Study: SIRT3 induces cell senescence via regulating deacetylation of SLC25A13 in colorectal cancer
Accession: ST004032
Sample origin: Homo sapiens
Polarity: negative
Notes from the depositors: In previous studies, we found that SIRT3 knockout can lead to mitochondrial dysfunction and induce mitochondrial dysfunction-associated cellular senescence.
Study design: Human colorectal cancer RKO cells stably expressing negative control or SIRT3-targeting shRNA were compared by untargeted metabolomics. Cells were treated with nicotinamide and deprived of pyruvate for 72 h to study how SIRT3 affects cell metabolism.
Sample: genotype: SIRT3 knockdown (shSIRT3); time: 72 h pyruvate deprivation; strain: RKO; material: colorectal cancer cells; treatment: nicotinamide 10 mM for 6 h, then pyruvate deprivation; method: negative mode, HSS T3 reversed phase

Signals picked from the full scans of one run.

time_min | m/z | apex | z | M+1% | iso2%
12.41 | 213.0138 | 3.5e5 | - | - | -
12.41 | 724.5236 | 2.3e5 | - | - | -
12.41 | 187.1053 | 1.8e5 | - | - | -
12.41 | 115.9601 | 1.7e5 | - | - | -
12.41 | 184.9328 | 1.6e5 | - | - | -
12.43 | 277.1432 | 1.3e6 | - | - | -
12.43 | 293.2111 | 3.4e5 | - | - | -
12.43 | 552.2013 | 2.1e5 | - | - | -
12.43 | 199.1324 | 1.9e5 | - | - | -
12.45 | 196.0235 | 2.9e5 | - | - | -
12.45 | 578.2171 | 2.7e5 | - | - | -
12.45 | 149.0226 | 1.9e5 | - | - | -
12.46 | 112.9837 | 2.0e6 | - | - | -
12.46 | 183.9326 | 1.2e6 | - | - | -
12.46 | 205.9648 | 3.3e5 | - | - | -
12.46 | 196.0610 | 1.5e5 | - | - | -
12.48 | 284.2219 | 1.3e6 | - | - | -
12.50 | 271.2267 | 1.0e6 | - | - | -
12.50 | 269.2111 | 9.6e5 | - | - | -
12.50 | 317.2108 | 7.6e5 | - | - | -
12.50 | 135.8929 | 2.3e5 | - | - | -
12.50 | 301.0705 | 1.6e5 | - | - | -
12.50 | 275.1676 | 1.5e5 | - | - | -
12.50 | 212.0924 | 1.5e5 | - | - | -
12.51 | 134.0453 | 1.7e6 | - | - | -
12.51 | 115.9142 | 6.2e5 | - | - | -
12.51 | 746.5103 | 3.2e5 | - | - | -
12.51 | 384.2562 | 2.3e5 | - | - | -
12.51 | 137.0450 | 1.5e5 | - | - | -
12.53 | 646.4244 | 1.6e6 | 1 | 46 | 13
12.53 | 127.0130 | 1.1e6 | - | - | -
12.53 | 740.5207 | 1.1e6 | 1 | 44 | -
12.53 | 766.5365 | 8.7e5 | 1 | 51 | 26
12.53 | 748.5221 | 8.3e5 | - | - | -
12.53 | 398.2531 | 7.5e5 | - | - | -
12.53 | 764.5206 | 7.2e5 | 1 | 46 | -
12.53 | 115.9231 | 6.4e5 | - | - | -
12.53 | 100.9241 | 6.2e5 | - | - | -
12.53 | 726.5414 | 6.2e5 | 1 | 45 | -
12.53 | 475.2871 | 6.1e5 | - | - | -
